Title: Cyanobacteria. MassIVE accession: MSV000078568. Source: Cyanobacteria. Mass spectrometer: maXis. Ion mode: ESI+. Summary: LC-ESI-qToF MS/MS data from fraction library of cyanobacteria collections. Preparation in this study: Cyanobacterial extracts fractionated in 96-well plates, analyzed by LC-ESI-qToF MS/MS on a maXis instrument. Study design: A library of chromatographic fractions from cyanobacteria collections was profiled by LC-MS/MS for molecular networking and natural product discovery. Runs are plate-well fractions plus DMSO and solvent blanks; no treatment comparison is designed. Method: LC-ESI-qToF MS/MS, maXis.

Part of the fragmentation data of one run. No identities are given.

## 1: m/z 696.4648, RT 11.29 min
mz,intensity
116.0761,48
158.9629,46
195.1002,42
226.9503,87
238.0645,50
249.1739,50
252.8816,52
265.1013,48
270.9752,43
301.2205,43
302.1537,41
345.2281,47
354.2432,56
362.9229,51
421.2138,42
524.5551,46
559.0963,44
629.1014,53
639.5189,67
642.5772,44
643.6319,50
676.9222,48
685.1271,44
689.7341,48
692.4729,58
693.4819,100
693.6174,44
696.4578,79

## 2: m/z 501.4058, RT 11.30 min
mz,intensity
158.9638,9
175.1136,4
193.0905,4
203.1252,4
226.9510,30
227.9587,5
293.2081,29
294.2169,5
294.9424,4
301.0862,4
303.2375,3
304.2333,4
320.8687,4
321.8673,6
362.9258,6
364.2440,3
375.2825,4
375.3218,4
401.3139,100
401.3748,3
402.3176,39
403.3148,8
422.8496,4
430.9098,5
464.3991,3
473.3986,37
474.3988,19
501.4020,49

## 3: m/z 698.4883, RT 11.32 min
mz,intensity
158.9628,11
216.1291,3
219.8840,4
226.9516,29
243.1703,4
311.2988,3
330.2357,3
336.8062,4
362.9250,10
392.2317,3
411.4010,3
430.9169,12
467.7973,3
498.9084,5
566.8879,14
589.0221,3
631.2834,4
652.4013,4
657.0093,3
669.9877,3
694.9816,3
695.3908,3
695.5082,4
696.0184,4
696.4860,4
696.5845,3
696.6245,3
698.4866,100

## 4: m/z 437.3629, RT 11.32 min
mz,intensity
184.8841,5
252.8724,5
282.3110,7
303.2169,5
320.8650,5
337.1276,5
349.4044,5
368.9723,6
371.1596,12
380.4239,6
393.1820,4
437.3598,100

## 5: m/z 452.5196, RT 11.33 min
mz,intensity
214.2521,7
256.7605,7
258.9205,8
261.0285,8
272.2579,6
318.0054,6
353.2723,6
385.1796,7
385.2293,5
407.1940,7
410.9531,7
413.2585,6
449.2497,6
449.3677,13
450.3597,7
450.7398,6
452.5202,100

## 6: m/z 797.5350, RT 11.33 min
mz,intensity
98.9477,5
109.1008,5
158.9674,5
177.1603,6
184.0741,100
188.9841,6
195.0021,14
226.9539,14
226.9870,5
301.2174,5
320.8661,6
331.2672,5
362.9235,6
389.8431,5
498.9112,6
515.7603,5
617.5551,8
618.5528,8
640.5382,7
726.4951,7
727.5062,6
731.5964,5
737.5021,5
740.6614,6
793.4632,8
794.5694,26
795.5714,15
797.5284,12

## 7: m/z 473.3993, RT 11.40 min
mz,intensity
144.1810,9
160.9677,8
165.0095,9
184.0084,8
200.9484,7
213.0769,12
237.1507,9
243.0240,6
269.9677,7
270.9788,10
278.2299,7
289.1763,8
336.9288,9
341.1990,7
379.9465,8
387.3246,8
461.5259,8
470.2148,7
470.3277,8
470.4824,9
470.7889,7
471.3238,34
471.3765,28
473.3973,100

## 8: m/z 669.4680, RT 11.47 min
mz,intensity
158.9637,12
226.9513,42
226.9810,9
252.8788,12
283.2611,9
294.9372,12
301.2105,10
332.1261,8
362.9262,23
385.2519,12
406.9531,11
412.4229,10
427.0337,12
430.9169,17
433.1953,12
488.3327,9
498.9063,14
501.9083,11
518.7700,9
520.9161,10
538.3593,9
539.5743,9
566.9209,11
613.3582,12
634.8433,10
666.4716,9
667.4103,9
669.4636,100

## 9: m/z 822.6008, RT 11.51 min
mz,intensity
146.9811,49
198.9713,16
216.9893,13
218.1702,8
226.9519,19
302.1890,6
327.2198,7
460.2834,6
481.2753,10
499.9669,8
518.3872,7
537.2601,6
617.5530,33
618.5554,11
619.5465,9
620.8529,6
639.5375,18
640.5334,19
666.5161,6
675.7542,6
745.5280,6
763.5256,8
770.8859,10
819.0481,9
819.5217,19
820.5151,15
820.5849,9
822.5938,100

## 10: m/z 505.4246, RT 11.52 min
mz,intensity
118.0983,25
144.1429,22
185.8867,24
224.8844,31
226.9520,44
228.1068,28
233.9047,23
242.2808,31
243.2823,24
252.8853,23
256.2618,56
256.3005,26
270.3145,29
273.0665,21
284.3243,27
285.7152,22
301.1699,25
354.0847,32
354.3769,22
357.4026,22
371.1596,38
373.0625,24
388.8501,26
401.3369,25
437.9593,22
503.3227,25
503.4091,29
505.4181,100

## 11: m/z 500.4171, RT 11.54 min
mz,intensity
108.0837,4
158.9637,18
211.0979,5
225.1024,5
226.9512,72
227.9559,4
228.9615,5
252.8822,4
257.0797,4
291.1597,4
294.9365,7
295.0264,5
296.8579,4
301.2161,8
304.6744,4
332.6598,4
343.0952,5
362.9266,9
366.2867,4
372.3979,4
388.8402,4
401.3130,14
457.3296,4
473.3838,5
473.4315,5
497.5776,6
497.7956,4
500.4138,100

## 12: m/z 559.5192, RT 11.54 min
mz,intensity
107.9669,8
158.9670,7
162.1060,8
189.0883,8
192.1931,8
226.9471,10
258.8920,9
262.8743,7
278.8980,9
281.1357,8
295.0982,7
303.1515,8
317.1228,7
344.4013,9
354.8956,7
385.1898,8
416.2836,7
420.8800,7
439.7686,8
448.2007,7
471.2172,7
500.4083,8
539.4362,8
543.3116,7
557.4293,11
557.5072,8
557.7763,8
559.5171,100

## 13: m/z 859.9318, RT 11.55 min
mz,intensity
158.9642,10
177.1155,10
198.9710,13
216.9200,9
219.1030,9
226.9507,55
247.2401,10
256.9617,10
320.8647,9
385.2315,10
386.1864,9
388.8533,14
402.2105,9
430.9167,11
466.5323,100
467.5392,58
468.4825,10
523.0079,10
551.2441,10
557.3863,10
557.6823,14
560.9060,9
639.5256,9
660.8207,9
721.0484,9
799.7715,13
822.6002,9
836.8901,11

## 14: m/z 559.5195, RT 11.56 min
mz,intensity
120.9899,4
158.9626,5
184.8194,5
216.9288,5
217.0826,6
226.9513,3
237.1849,5
288.8893,4
291.1361,4
371.1511,5
422.3880,5
423.8738,4
425.1367,4
441.8578,4
499.4378,4
544.5881,5
555.8466,5
556.3581,4
557.3541,5
557.4262,5
559.5195,100

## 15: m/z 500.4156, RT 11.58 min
mz,intensity
122.1131,4
158.9650,13
226.8433,5
226.9525,100
227.9575,5
231.0647,6
252.8750,4
294.9395,10
301.2177,7
320.8616,4
321.0755,4
357.1769,4
357.9747,6
362.9226,13
363.9177,5
375.2950,5
389.8474,4
401.3136,12
402.3221,4
402.8492,4
422.9686,4
474.3852,6
497.3705,7
497.3890,5
497.5719,7
497.7490,4
498.5731,7
500.4113,25

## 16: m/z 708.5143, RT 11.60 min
mz,intensity
159.9671,5
226.9527,14
248.0292,6
371.1626,7
383.1348,10
411.3166,5
439.2048,32
440.2111,11
472.9161,7
495.2652,83
496.2723,19
497.2809,11
551.3289,54
552.3308,29
607.3895,11
608.4024,15
642.6088,5
643.4464,6
645.5682,5
663.4511,55
663.6655,5
664.4589,37
665.4584,11
669.4583,6
704.7922,7
705.4775,7
705.5224,6
708.5126,100

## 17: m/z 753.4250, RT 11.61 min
mz,intensity
94.0648,23
107.0878,7
158.9946,8
162.9838,10
213.1294,7
226.9503,23
239.2086,7
243.1395,8
252.8726,8
336.9306,7
367.0600,7
426.2448,11
428.4786,7
474.9479,7
480.9253,7
547.1401,8
643.7645,7
685.4339,100
686.4380,81
687.4468,15
688.4391,10
704.4728,8
709.3788,9
749.5065,8
750.4556,7
750.5099,7
750.6331,7
753.4167,11

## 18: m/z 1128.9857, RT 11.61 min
mz,intensity
140.9592,7
226.9576,11
359.1238,7
362.9207,8
378.9026,8
430.9090,19
463.3706,5
464.4637,5
465.3876,7
466.3956,5
466.5333,100
467.3441,5
467.5376,64
468.5459,10
469.9219,7
470.3146,5
599.5931,5
685.4317,14
686.4388,15
816.5895,6
822.5858,6
855.8550,6
860.5012,6
890.5874,7
893.6912,6
925.8132,5
940.5544,5
1128.9740,22

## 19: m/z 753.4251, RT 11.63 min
mz,intensity
94.0644,12
137.1346,7
158.9601,16
226.9508,10
228.9583,7
294.9548,6
297.8154,7
299.0185,7
353.3066,6
362.9303,7
375.0255,7
430.9128,10
465.7946,8
474.3500,8
612.2557,8
683.4374,6
685.1344,7
685.4356,99
686.4349,100
687.0630,7
687.4409,22
688.4518,12
699.6279,6
709.3705,8
726.4611,8
749.5274,8
751.5017,8
753.4280,17

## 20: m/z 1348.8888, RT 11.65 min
mz,intensity
226.9483,5
294.9421,5
362.9220,8
396.9285,6
430.9143,5
566.8801,4
663.5046,4
675.8430,4
685.4357,100
686.4414,37
687.4387,11
697.5613,4
702.4155,4
703.4654,9
726.4562,5
737.5793,4
741.2643,4
763.5120,5
770.8412,6
791.5435,7
885.5256,4
891.6058,4
921.5811,4
1075.0842,5
1087.6810,4
1108.6246,4
1286.7866,4
1348.8817,7

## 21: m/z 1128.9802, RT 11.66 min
mz,intensity
88.9299,3
226.9510,14
342.1084,3
362.9285,7
379.9203,4
415.8578,3
417.8364,4
430.9151,6
446.9106,3
453.2157,3
464.3101,4
466.5346,100
467.5361,29
468.5430,13
469.2888,4
471.3876,4
498.9055,3
582.7953,4
685.4250,3
686.4471,5
719.8420,3
802.6675,3
897.6888,3
901.8373,3
991.8730,4
1003.2805,4
1111.8405,3
1128.9744,18

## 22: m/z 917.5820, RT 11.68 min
mz,intensity
226.9508,92
251.1165,25
255.1310,23
257.1000,27
259.0875,35
306.9017,23
323.2116,24
430.9088,28
503.2356,24
551.2620,70
552.2696,33
553.2647,36
595.8574,24
607.2585,34
621.2730,66
622.2803,27
634.8822,25
638.2585,23
639.2957,36
640.2888,49
677.9678,65
685.4253,32
686.4302,28
713.6937,23
820.5131,24
913.7889,27
914.6126,27
917.5756,100

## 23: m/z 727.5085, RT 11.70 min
mz,intensity
685.4362,100
686.4382,45
687.4390,11
727.5066,8

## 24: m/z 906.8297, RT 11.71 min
mz,intensity
158.9637,10
226.9498,100
227.9511,12
316.1738,12
335.1105,11
362.9261,38
427.7665,10
430.9184,15
456.8701,13
466.5341,19
467.5397,10
498.8991,16
531.2637,11
538.2167,10
556.8273,14
559.7472,11
567.4286,11
581.2230,14
587.2580,10
590.3082,11
626.2631,11
634.8737,64
702.8652,15
763.5332,12
770.8519,17
824.5475,11
903.5637,11
904.5689,23

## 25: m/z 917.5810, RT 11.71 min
mz,intensity
158.9612,17
226.9526,31
257.0989,18
287.2545,20
328.2177,17
362.9286,18
368.8008,19
403.2968,18
452.4149,18
467.5421,31
476.9364,17
517.2714,18
547.2631,19
551.2651,51
552.2657,39
573.2026,19
576.8434,19
579.2527,23
607.2576,17
621.2719,44
622.2734,40
639.2781,48
640.2739,27
674.3790,18
789.9918,36
914.6744,25
915.8019,27
917.5720,100

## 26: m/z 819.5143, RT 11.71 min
mz,intensity
142.9437,13
146.1135,12
146.9812,100
149.1333,12
161.1219,13
198.9729,39
226.9495,38
238.0344,14
327.2253,25
343.8217,12
415.1313,13
445.3321,13
477.2407,19
498.9025,16
604.7304,14
617.5617,27
618.5576,13
639.5321,33
640.5309,13
684.9934,13
685.4402,18
761.4672,12
763.5172,23
770.8640,16
815.5894,19
816.5581,16
817.5613,19
819.5143,38

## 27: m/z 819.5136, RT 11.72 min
mz,intensity
135.1146,31
146.9805,90
158.9649,30
164.9995,22
182.0030,19
198.9744,22
205.1952,16
216.9914,27
226.9499,54
280.2765,17
294.9340,17
362.9768,16
430.9067,17
481.2780,22
515.2791,20
534.2903,17
584.4914,17
617.5524,100
639.5380,38
640.5390,23
685.4448,24
686.4444,25
715.9753,19
815.5811,17
815.7480,16
816.5392,20
817.0842,17
819.5172,43

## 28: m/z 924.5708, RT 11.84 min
mz,intensity
158.9641,12
190.1215,4
226.9520,9
263.1230,5
287.1771,5
339.1775,4
358.9621,4
379.9240,6
430.9059,5
466.8260,4
488.8966,4
510.2491,5
537.2280,20
538.2351,6
566.8994,5
613.2401,8
646.2706,5
677.9701,4
695.1140,4
718.8597,5
789.9858,7
827.4706,4
917.1098,4
921.8747,4
922.0098,100
922.1576,4
923.0121,34
924.5686,9

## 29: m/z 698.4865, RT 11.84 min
mz,intensity
158.9613,19
216.9289,8
226.9500,100
265.9647,8
267.1733,8
279.0776,11
311.2969,10
312.3008,9
362.9272,19
381.3450,8
385.2370,9
390.8778,10
430.9142,35
478.8726,8
485.3654,8
488.8218,8
498.8976,20
499.9050,8
565.4115,7
566.8871,16
582.9152,8
611.6061,11
633.5065,9
634.8689,13
660.2842,8
665.4793,10
695.9753,9
696.6521,10

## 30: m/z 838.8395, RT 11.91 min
mz,intensity
147.1233,7
158.9637,11
173.0739,8
217.9238,8
226.9520,100
227.9540,8
243.9380,8
294.9455,7
295.9573,8
362.9252,49
363.9195,8
401.9238,8
402.3188,8
430.9124,29
430.9834,9
498.8967,12
566.8872,37
567.4816,8
568.8856,12
634.8786,19
702.8617,29
704.9232,8
725.6468,8
729.8287,7
770.8560,11
771.5017,8
822.5926,9
838.8360,11
